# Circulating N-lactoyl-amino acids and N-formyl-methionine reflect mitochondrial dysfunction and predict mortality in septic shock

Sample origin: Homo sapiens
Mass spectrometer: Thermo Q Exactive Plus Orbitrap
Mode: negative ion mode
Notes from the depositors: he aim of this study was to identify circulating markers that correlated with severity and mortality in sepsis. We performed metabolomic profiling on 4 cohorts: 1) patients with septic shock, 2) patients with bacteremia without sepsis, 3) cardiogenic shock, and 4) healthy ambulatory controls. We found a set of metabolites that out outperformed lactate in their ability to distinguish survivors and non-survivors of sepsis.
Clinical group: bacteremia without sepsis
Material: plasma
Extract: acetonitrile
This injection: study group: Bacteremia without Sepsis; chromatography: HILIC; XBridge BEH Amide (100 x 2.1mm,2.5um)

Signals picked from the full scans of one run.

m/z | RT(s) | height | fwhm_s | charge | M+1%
99.926 | 703 | 6.3e4 | 344 | - | -
252.924 | 709 | 1.2e5 | 255 | - | -
234.914 | 709 | 6.8e4 | 256 | - | -
305.023 | 711 | 8.9e4 | 363 | - | -
143.916 | 716 | 1.6e5 | 358 | - | -
330.902 | 717 | 3.0e4 | 118 | - | -
91.030 | 736 | 1.3e5 | 18 | - | -
173.957 | 753 | 4.3e5 | 304 | - | -
91.030 | 757 | 1.2e5 | 17 | - | -
172.952 | 767 | 3.1e4 | 75 | - | -
119.035 | 774 | 5.6e5 | 13 | - | -
173.957 | 775 | 4.8e5 | 21 | - | -
91.030 | 778 | 1.2e5 | 21 | - | -
130.061 | 786 | 4.3e4 | 320 | - | -
96.970 | 787 | 7.1e5 | 56 | - | -
172.950 | 795 | 3.7e4 | 113 | - | -
91.030 | 804 | 1.2e5 | 19 | - | -
288.950 | 811 | 2.8e4 | 179 | - | -
172.950 | 812 | 3.9e4 | 28 | - | -
173.957 | 814 | 5.7e5 | 36 | - | -
91.030 | 815 | 1.3e5 | 29 | - | -
274.891 | 818 | 3.1e4 | 156 | - | -
255.881 | 819 | 5.3e4 | 200 | - | -
172.951 | 820 | 4.3e4 | 33 | - | -
135.030 | 823 | 4.4e4 | 84 | - | -
173.957 | 836 | 6.1e5 | 19 | - | -
172.951 | 838 | 4.2e4 | 26 | - | -
292.946 | 842 | 2.7e5 | 142 | - | -
370.869 | 843 | 9.0e4 | 110 | - | -
91.030 | 844 | 1.6e5 | 11 | - | -
173.957 | 845 | 6.6e5 | 9 | - | -
293.176 | 847 | 3.8e5 | 11 | 1 | 21
467.141 | 847 | 5.8e4 | 12 | 1 | 27
273.891 | 848 | 1.3e5 | 186 | - | -
351.869 | 848 | 3.8e4 | 129 | - | -
141.021 | 848 | 3.3e4 | 5 | - | -
195.913 | 848 | 3.3e4 | 79 | - | -
364.889 | 849 | 4.6e4 | 109 | 1 | 25
185.155 | 849 | 2.8e4 | 7 | - | -
265.148 | 852 | 1.7e5 | 4 | - | -
246.958 | 852 | 5.3e4 | 146 | - | -
316.980 | 852 | 3.4e4 | 127 | - | -
234.976 | 853 | 2.8e5 | 104 | 1 | 6
240.871 | 853 | 2.0e5 | 12 | - | -
311.169 | 853 | 1.9e5 | 4 | - | -
238.870 | 853 | 1.4e5 | 12 | - | -
237.871 | 853 | 1.3e5 | 10 | - | -
227.202 | 853 | 1.2e5 | 5 | - | -
234.872 | 853 | 1.2e5 | 10 | - | -
241.217 | 853 | 7.8e4 | 5 | - | -
242.873 | 853 | 7.3e4 | 12 | - | -
236.871 | 853 | 7.2e4 | 12 | - | -
239.872 | 853 | 6.8e4 | 12 | - | -
297.153 | 853 | 6.6e4 | 5 | - | -
268.942 | 853 | 5.2e4 | 8 | - | -
222.968 | 853 | 5.0e4 | 106 | - | -
162.893 | 853 | 5.0e4 | 9 | - | -
271.228 | 853 | 4.7e4 | 5 | - | -
297.244 | 853 | 4.4e4 | 4 | - | -
132.868 | 853 | 4.0e4 | 8 | - | -
217.003 | 853 | 3.9e4 | 12 | - | -
318.848 | 853 | 3.6e4 | 10 | - | -
253.218 | 853 | 3.3e4 | 4 | - | -
156.895 | 853 | 3.0e4 | 12 | - | -
231.979 | 853 | 2.9e4 | 7 | - | -
325.184 | 855 | 2.4e5 | 5 | 1 | 19
106.041 | 855 | 1.7e5 | 16 | - | -
339.200 | 855 | 1.1e5 | 5 | - | -
281.249 | 855 | 8.2e4 | 7 | - | -
122.025 | 855 | 7.8e4 | 173 | - | -
116.025 | 855 | 7.7e4 | 10 | - | -
344.005 | 855 | 7.0e4 | 258 | - | -
269.249 | 855 | 5.6e4 | 5 | - | -
299.259 | 855 | 4.7e4 | 5 | - | -
118.041 | 856 | 1.7e5 | 18 | - | -
352.213 | 856 | 1.3e5 | 7 | 1 | 25
220.971 | 856 | 1.2e5 | 125 | - | -
130.041 | 856 | 1.2e5 | 10 | - | -
120.057 | 856 | 1.2e5 | 13 | - | -
144.057 | 856 | 7.8e4 | 10 | - | -
132.057 | 856 | 7.4e4 | 16 | - | -
235.122 | 856 | 5.9e4 | 5 | - | -
117.046 | 856 | 3.9e4 | 13 | - | -
221.155 | 856 | 3.8e4 | 7 | - | -
181.052 | 856 | 3.7e4 | 7 | - | -
250.982 | 857 | 1.3e5 | 77 | - | -
134.047 | 857 | 7.6e4 | 26 | - | -
292.192 | 857 | 5.8e4 | 7 | - | -
252.979 | 857 | 5.5e4 | 65 | - | -
226.951 | 857 | 4.9e4 | 72 | - | -
156.057 | 857 | 4.4e4 | 12 | - | -
244.961 | 859 | 1.3e5 | 127 | - | -
142.041 | 859 | 8.9e4 | 10 | - | -
227.005 | 860 | 6.6e5 | 98 | 1 | 3
172.951 | 860 | 5.5e4 | 39 | - | -
233.978 | 861 | 1.1e5 | 137 | - | -
228.005 | 861 | 6.2e4 | 85 | 1 | 19
293.945 | 861 | 4.3e4 | 119 | - | -
294.943 | 861 | 2.9e4 | 127 | - | -
173.957 | 862 | 8.1e5 | 23 | - | -
167.983 | 862 | 1.2e5 | 84 | 1 | 13
391.289 | 862 | 9.7e4 | 9 | 1 | 18
285.990 | 862 | 8.2e4 | 56 | - | -
305.927 | 862 | 3.7e4 | 68 | - | -
304.928 | 865 | 1.7e5 | 80 | - | -
214.969 | 865 | 3.9e4 | 130 | - | -
172.950 | 866 | 6.5e4 | 48 | - | -
172.964 | 866 | 5.7e4 | 53 | - | -
328.984 | 868 | 5.1e4 | 27 | - | -
330.990 | 868 | 4.1e4 | 40 | - | -
196.984 | 868 | 4.1e4 | 55 | - | -
302.948 | 868 | 3.4e4 | 26 | - | -
181.010 | 869 | 4.1e5 | 52 | 1 | 5
329.031 | 870 | 6.7e4 | 39 | - | -
184.994 | 870 | 5.3e4 | 64 | - | -
189.089 | 870 | 3.4e4 | 17 | - | -
246.981 | 872 | 1.8e5 | 47 | - | -
233.924 | 872 | 1.4e5 | 130 | - | -
122.025 | 872 | 7.0e4 | 10 | - | -
336.964 | 872 | 6.5e4 | 52 | - | -
286.974 | 872 | 5.1e4 | 25 | - | -
358.946 | 872 | 3.6e4 | 46 | - | -
262.955 | 873 | 7.8e4 | 51 | - | -
234.922 | 874 | 9.1e4 | 130 | - | -
351.012 | 874 | 3.2e4 | 40 | - | -
174.955 | 881 | 5.3e5 | 147 | - | -
74.025 | 881 | 6.3e4 | 22 | - | -
255.960 | 881 | 3.1e4 | 55 | - | -
276.943 | 882 | 6.0e4 | 55 | - | -
286.912 | 883 | 2.6e5 | 143 | - | -
155.947 | 883 | 1.2e5 | 78 | - | -
248.987 | 883 | 9.8e4 | 53 | - | -
196.903 | 883 | 9.3e4 | 49 | - | -
198.991 | 883 | 7.9e4 | 57 | - | -
291.084 | 883 | 6.4e4 | 13 | - | -
312.899 | 883 | 6.2e4 | 82 | - | -
350.861 | 883 | 5.0e4 | 56 | - | -
278.997 | 883 | 4.1e4 | 52 | - | -
274.881 | 883 | 4.1e4 | 59 | - | -
164.012 | 883 | 3.6e4 | 44 | - | -
173.958 | 885 | 8.0e5 | 18 | - | -
310.902 | 885 | 4.4e5 | 101 | - | -
254.961 | 885 | 3.3e5 | 53 | - | -
256.961 | 885 | 1.5e5 | 56 | - | -
197.994 | 885 | 1.1e5 | 57 | - | -
374.328 | 885 | 1.0e5 | 9 | 1 | 24
313.053 | 885 | 9.8e4 | 36 | - | -
348.935 | 885 | 6.9e4 | 40 | 1 | 23
293.891 | 885 | 6.1e4 | 69 | - | -
190.036 | 885 | 4.3e4 | 26 | - | -
440.885 | 885 | 4.2e4 | 40 | - | -
268.998 | 885 | 3.3e4 | 51 | - | -
376.307 | 885 | 3.1e4 | 8 | - | -
381.977 | 886 | 3.5e4 | 56 | - | -
212.929 | 886 | 3.4e4 | 30 | - | -
257.960 | 886 | 2.9e4 | 55 | - | -
467.141 | 886 | 2.9e4 | 27 | - | -
156.944 | 887 | 7.5e4 | 96 | - | -
136.936 | 887 | 4.0e4 | 70 | - | -
311.902 | 888 | 8.9e4 | 81 | - | -
334.939 | 888 | 6.4e4 | 56 | 1 | 28
172.966 | 888 | 5.7e4 | 119 | - | -
294.888 | 888 | 4.6e4 | 69 | - | -
292.892 | 890 | 3.0e5 | 82 | - | -
174.962 | 890 | 1.3e5 | 126 | - | -
209.934 | 890 | 1.2e5 | 105 | - | -
288.909 | 890 | 1.2e5 | 117 | - | -
242.873 | 890 | 6.2e4 | 18 | - | -
172.952 | 890 | 6.0e4 | 21 | - | -
287.912 | 890 | 4.6e4 | 111 | - | -
419.901 | 890 | 3.5e4 | 35 | - | -
316.848 | 890 | 2.8e4 | 14 | - | -
234.872 | 891 | 1.1e5 | 16 | - | -
257.016 | 891 | 7.9e4 | 60 | - | -
414.876 | 891 | 5.0e4 | 27 | - | -
211.931 | 891 | 4.5e4 | 40 | - | -
162.893 | 891 | 4.3e4 | 14 | - | -
474.843 | 891 | 4.1e4 | 23 | - | -
178.984 | 891 | 3.8e4 | 61 | - | -
318.848 | 891 | 3.8e4 | 17 | - | -
175.954 | 891 | 3.2e4 | 105 | - | -
160.893 | 891 | 3.1e4 | 21 | - | -
156.895 | 891 | 3.0e4 | 17 | - | -
210.932 | 892 | 4.7e5 | 109 | - | -
239.872 | 892 | 6.2e4 | 17 | - | -
167.021 | 892 | 4.5e4 | 44 | - | -
396.865 | 894 | 5.4e4 | 29 | - | -
173.957 | 896 | 8.3e5 | 18 | - | -
337.898 | 896 | 1.2e5 | 42 | - | -
418.902 | 898 | 1.3e5 | 39 | - | -
122.025 | 898 | 7.5e4 | 51 | - | -
338.895 | 898 | 7.3e4 | 35 | - | -
360.935 | 898 | 5.6e4 | 37 | - | -
270.935 | 898 | 5.3e4 | 55 | - | -
417.906 | 898 | 3.8e4 | 36 | - | -
335.902 | 899 | 1.2e5 | 46 | - | -
314.929 | 899 | 6.2e4 | 57 | - | -
313.931 | 905 | 1.2e5 | 63 | - | -
256.920 | 911 | 6.1e4 | 21 | - | -
74.025 | 921 | 6.6e4 | 29 | - | -
